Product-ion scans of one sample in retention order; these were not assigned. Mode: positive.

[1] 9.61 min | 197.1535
81.070;49|83.049;32|83.086;50|85.029;6|85.065;9|95.086;112|96.089;10|97.101;55|99.044;6|99.081;6|109.065;47|109.101;49|113.060;7|113.133;6|123.080;143|123.117;8|124.084;18|126.068;17|127.075;123|128.079;13|137.096;6|137.132;7|141.091;45|151.148;53|152.152;9|179.143;7|197.154;999

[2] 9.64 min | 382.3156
87.044;48|97.101;44|101.096;94|115.112;740|116.115;72|117.091;443|173.154;999|174.157;133|175.133;82|231.195;62|364.300;74|365.290;206|366.293;59

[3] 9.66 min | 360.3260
83.086;6|113.132;12|114.128;93|115.131;6|126.128;18|135.080;43|136.084;5|166.123;21|191.143;5|247.206;23|248.201;16|278.247;18|342.314;7|360.326;999

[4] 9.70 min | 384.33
81.070;24|95.086;27|109.101;22|268.263;548|343.074;99|343.187;22|344.076;31|366.316;70|367.320;28|384.326;999

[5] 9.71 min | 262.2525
83.086;7|107.073;8|120.081;7|121.089;7|149.042;6|161.042;20|163.058;6|175.058;51|177.073;11|189.073;85|203.089;52|217.105;11|245.135;9|262.253;999

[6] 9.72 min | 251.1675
139.039;202|149.042;62|163.058;71|177.073;73|195.102;999|196.105;172|251.166;916

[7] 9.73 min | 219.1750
81.070;20|93.070;17|95.086;21|105.070;30|107.086;18|119.086;35|121.101;31|131.085;28|133.101;28|135.080;13|135.117;12|145.101;36|147.117;17|159.080;14|159.117;45|161.132;35|163.076;29|173.132;44|177.091;12|177.127;13|179.107;13|191.106;12|201.127;27|201.164;43|202.167;15|203.143;170|204.147;27|219.175;999

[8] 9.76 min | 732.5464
99.080;45|101.096;40|115.075;139|117.091;999|118.094;66|175.133;421|233.175;121|447.347;80

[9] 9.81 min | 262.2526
83.086;8|107.073;6|120.081;6|121.089;8|147.026;6|149.042;7|161.042;27|163.058;9|175.058;61|177.074;7|189.073;70|203.089;40|217.105;8|245.134;7|262.253;999

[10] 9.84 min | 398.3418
81.070;16|85.101;9|87.044;10|90.977;16|93.070;16|95.049;11|95.085;17|101.060;14|105.070;13|107.086;16|109.065;15|109.102;19|111.044;13|119.086;13|121.101;21|123.080;14|131.086;12|133.101;15|135.081;6|147.117;10|159.117;14|331.152;10|339.196;19|357.206;9|363.215;6|380.332;66|381.340;18|398.341;999

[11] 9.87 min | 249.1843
81.070;67|95.086;102|107.086;115|109.101;56|119.086;50|121.101;77|123.117;37|133.101;139|135.117;34|147.117;124|157.101;33|161.132;86|163.148;169|164.151;37|165.127;77|171.117;80|173.133;128|177.164;95|189.164;115|203.179;150|204.183;35|207.174;97|213.164;382|214.167;98|221.190;83|231.174;238|232.178;65|249.185;999

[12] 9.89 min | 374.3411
83.086;9|85.101;127|86.105;8|114.128;114|115.131;8|126.128;22|127.148;15|135.080;34|166.123;26|177.128;7|248.201;18|261.221;22|292.263;18|356.332;12|374.345;999

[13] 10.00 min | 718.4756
81.070;9|95.049;6|185.154;16|233.126;8|305.183;25|379.232;7|408.281;30|409.289;5|447.331;31|448.336;8|507.354;21|545.367;109|546.372;42|620.435;100|621.438;42|718.473;999

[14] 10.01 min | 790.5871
99.081;47|115.075;125|117.091;999|118.094;50|175.133;353|176.137;45|233.175;115|447.347;70

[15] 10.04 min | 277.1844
83.086;96|143.143;47|147.044;700|148.047;80|149.042;40|161.042;73|163.058;47|165.055;999|166.058;111|175.058;169|177.073;64|189.073;283|190.076;50|203.088;262|203.107;183|204.092;59|217.105;129|221.117;477|222.121;90|259.169;59

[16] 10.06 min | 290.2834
95.086;5|121.088;7|134.096;6|135.104;5|241.194;6|290.284;999

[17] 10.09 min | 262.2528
81.070;13|93.070;8|95.086;18|97.101;7|105.070;9|107.073;9|107.085;11|109.101;13|119.086;12|121.101;17|133.101;13|135.117;9|145.101;10|147.117;13|157.102;9|159.118;11|161.096;11|187.148;8|189.127;9|189.164;7|203.143;9|203.179;7|227.179;10|231.137;7|244.170;9|245.153;16|245.191;19|262.253;999

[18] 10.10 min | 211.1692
81.070;282|83.049;52|83.086;291|85.065;98|85.101;168|95.049;103|95.086;869|96.089;78|97.101;247|99.080;49|109.065;228|109.101;769|110.105;79|111.117;67|113.060;86|123.080;486|123.117;331|124.084;51|124.120;37|125.060;63|127.075;468|128.079;40|137.096;155|141.091;221|155.107;65|165.164;361|166.167;68|211.169;999

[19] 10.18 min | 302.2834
81.070;10|83.086;6|91.054;8|93.070;7|95.086;18|105.070;8|107.085;9|109.101;15|119.086;8|121.101;7|123.117;7|133.101;9|145.101;14|157.102;6|159.117;7|183.117;6|185.132;8|187.148;11|189.073;6|197.132;6|215.089;11|229.103;5|229.158;6|253.194;6|257.191;8|285.184;8|285.223;9|302.284;999

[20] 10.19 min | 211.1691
81.070;235|83.086;294|85.065;63|85.101;220|95.049;82|95.086;396|97.101;177|98.984;120|109.065;156|109.101;644|110.105;69|111.117;48|113.060;80|123.080;124|123.117;253|124.120;35|127.075;365|128.079;33|137.096;79|137.132;45|141.091;45|151.112;31|151.148;45|155.107;57|165.164;281|166.167;56|193.158;41|211.169;999

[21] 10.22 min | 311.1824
95.086;25|98.984;581|109.101;26|155.047;130|177.091;33|211.109;93|267.172;69|270.315;45|311.182;999

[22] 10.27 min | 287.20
81.070;30|85.065;34|95.086;53|107.085;30|109.101;45|119.085;27|127.112;50|131.085;28|133.101;33|143.085;27|145.101;33|147.117;28|157.102;36|159.116;26|161.096;25|165.113;28|171.116;29|173.096;29|185.132;30|195.117;34|209.134;31|213.127;45|227.144;39|227.179;41|269.154;55|269.189;252|270.192;71|287.198;999

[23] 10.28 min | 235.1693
123.044;18|179.107;281|180.110;45|235.169;999

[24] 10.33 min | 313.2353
81.070;11|83.086;8|93.070;6|95.086;10|97.101;8|107.086;8|109.101;14|111.117;6|119.085;6|121.101;8|123.117;6|127.112;7|133.101;6|135.080;6|135.117;7|167.107;8|170.154;7|253.159;6|269.193;13|273.182;5|279.231;6|296.330;14|313.235;999

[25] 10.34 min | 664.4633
87.044;276|89.060;999|121.065;251|131.071;80|133.086;692|134.089;49|135.081;44|147.081;148|149.097;60|165.091;163|175.097;59|177.112;233|209.117;51|221.138;44|233.190;235|234.193;40|277.216;346|278.220;98|321.243;77|447.348;58|647.436;98|648.438;56|664.469;79

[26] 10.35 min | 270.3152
81.070;13|83.086;12|85.101;15|95.086;15|97.101;11|109.101;14|111.117;8|123.117;10|137.132;8|270.315;999

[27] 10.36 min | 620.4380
87.044;225|89.060;999|90.063;50|95.086;52|119.086;55|121.065;266|131.071;89|133.086;767|134.090;50|135.080;56|147.080;186|149.096;82|165.091;199|177.112;248|191.107;60|209.117;81|233.190;324|234.194;79|277.216;422|278.219;93|321.244;105|447.346;62|491.286;68|603.413;167|604.414;95

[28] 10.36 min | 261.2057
99.080;42|143.107;918|144.110;114|161.096;48|165.055;422|179.107;270|221.117;999

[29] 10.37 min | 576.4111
87.044;154|89.060;999|93.070;43|121.065;263|131.070;57|133.086;750|134.089;50|147.080;136|149.096;55|165.091;241|175.097;40|177.112;244|209.117;87|233.190;292|234.194;51|259.205;42|277.216;438|278.219;97|321.242;83|447.258;148|447.348;49|448.265;48|559.384;189|560.387;90

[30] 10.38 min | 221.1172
81.070;41|92.050;70|93.053;44|93.070;39|95.086;43|105.070;31|107.086;27|109.065;23|109.101;25|119.086;27|133.101;36|135.117;36|137.060;72|142.065;23|147.117;33|161.096;538|161.133;26|162.100;90|163.148;27|165.055;404|166.058;57|175.112;135|178.123;25|179.107;331|180.110;50|203.106;138|206.092;28|221.116;999

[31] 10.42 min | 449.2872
111.042;11|119.086;5|127.036;12|199.094;7|337.161;15|432.364;6|449.288;999

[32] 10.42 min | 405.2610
127.037;6|149.023;8|293.135;19|365.137;16|405.261;999

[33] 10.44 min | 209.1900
81.070;19|83.049;99|83.086;58|93.070;27|95.086;139|97.065;65|107.086;55|109.101;80|111.080;179|111.117;32|112.084;16|121.101;41|123.080;43|123.117;31|125.096;162|135.117;90|139.112;39|149.133;29|150.066;58|151.148;16|153.127;234|154.131;34|166.135;22|167.143;276|168.077;64|168.147;43|191.179;18|209.190;999

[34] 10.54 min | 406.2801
129.018;907|130.021;54|137.096;46|157.013;69|185.081;999|186.084;124|251.007;46|259.154;293|260.157;42

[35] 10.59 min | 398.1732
199.073;81|357.148;999|358.151;269

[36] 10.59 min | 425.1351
85.101;48|89.060;147|133.086;66|172.956;73|246.992;49|357.147;999|358.151;255

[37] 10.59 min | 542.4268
81.070;47|85.101;182|87.044;72|89.060;999|90.063;42|117.091;55|133.086;556|155.179;46|177.112;211|221.138;49|243.231;65|371.228;95|447.346;46|525.397;58|542.435;51

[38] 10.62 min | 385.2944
81.070;6|95.086;9|107.086;5|109.101;9|116.071;8|121.101;5|175.112;10|175.148;6|228.196;12|324.325;6|345.241;6|368.333;7|385.293;999

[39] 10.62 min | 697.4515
199.095;9|357.147;185|358.151;62|425.135;68|426.138;21|493.122;19|697.451;999

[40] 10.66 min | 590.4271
85.101;189|87.044;155|89.060;999|90.063;45|93.070;46|121.065;256|131.070;47|133.086;666|134.089;47|135.081;50|147.081;115|149.096;69|163.112;55|165.091;181|177.112;221|209.118;66|247.206;223|248.208;50|291.232;318|292.236;75|335.258;57|447.259;80|447.347;58|573.401;129|574.404;63

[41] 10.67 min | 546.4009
85.101;214|87.044;130|89.060;999|90.063;42|93.070;52|121.065;350|131.070;50|133.086;756|134.089;52|135.081;49|147.080;122|149.096;56|163.112;44|165.091;258|177.112;210|209.117;130|247.206;246|248.209;45|291.231;340|292.235;79|335.258;72|403.233;202|404.237;50|447.347;54|529.374;176|530.377;78

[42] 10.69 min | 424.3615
85.099;75|89.058;230|89.064;62|118.075;76|133.084;207|239.149;149|357.147;999|407.338;88

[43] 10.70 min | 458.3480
85.101;288|87.044;60|89.060;977|93.070;103|121.065;797|122.068;83|133.086;708|134.089;49|135.080;43|147.080;109|149.096;56|163.112;50|165.091;531|166.095;67|174.149;56|177.112;110|209.117;229|227.127;67|247.206;214|271.153;50|291.231;214|292.234;59|315.180;999|316.183;234|371.184;68|441.321;256|442.325;91|447.346;51

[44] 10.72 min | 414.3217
85.101;226|87.044;41|89.060;525|93.070;94|119.086;92|121.065;757|122.068;62|133.086;274|147.081;68|165.091;458|166.095;52|177.112;76|183.102;47|209.117;129|231.139;85|247.205;65|271.154;999|272.157;176|291.233;55|357.147;140|383.260;63|397.296;89

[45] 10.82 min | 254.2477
81.070;265|83.086;459|86.060;66|93.070;94|95.086;212|97.065;161|97.101;360|100.076;144|107.086;107|109.101;132|111.080;122|111.117;127|114.091;153|121.101;195|123.117;103|125.096;84|128.107;90|135.117;225|137.132;88|139.112;76|142.122;57|149.133;186|163.148;115|213.037;176|219.211;373|220.214;114|237.221;295|254.247;999

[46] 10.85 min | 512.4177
85.101;168|87.044;43|89.060;999|90.063;41|117.091;50|133.086;548|177.112;165|257.247;62|327.201;73|495.389;104

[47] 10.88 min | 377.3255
85.101;348|89.060;999|90.063;49|95.086;43|107.070;63|133.086;437|151.097;82|177.113;84|195.123;438|333.225;45

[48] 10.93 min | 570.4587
85.101;191|87.044;77|89.060;999|90.063;40|133.086;682|134.089;43|177.112;202|371.227;131|447.345;49|553.434;45

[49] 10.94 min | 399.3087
101.096;52|163.133;53|199.073;116|219.175;540|220.178;960|221.154;152|221.181;83|299.161;44|358.151;137|359.147;63|399.310;999

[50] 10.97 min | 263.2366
79.054;74|81.070;706|83.086;85|91.054;39|93.070;170|95.086;704|97.101;40|99.080;45|105.070;92|107.086;124|109.101;426|119.086;39|121.102;190|123.117;279|133.101;169|135.117;139|137.132;145|147.117;93|149.132;139|151.149;95|161.133;137|163.148;44|165.164;69|175.148;97|225.044;42|245.227;260|246.230;118|263.237;999

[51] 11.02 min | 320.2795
185.154;999|186.157;149|271.242;46

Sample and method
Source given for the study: environmental samples
MS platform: Q Exactive
Study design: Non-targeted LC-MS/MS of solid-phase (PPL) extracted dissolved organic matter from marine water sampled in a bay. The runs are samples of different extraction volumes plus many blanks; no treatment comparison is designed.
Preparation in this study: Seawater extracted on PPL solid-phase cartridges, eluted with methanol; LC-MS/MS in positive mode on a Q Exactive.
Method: positive mode
Extract: PPL solid-phase extraction
Material: seawater dissolved organic matter
Study: Marine DOM Hawaii K-Bay Survey
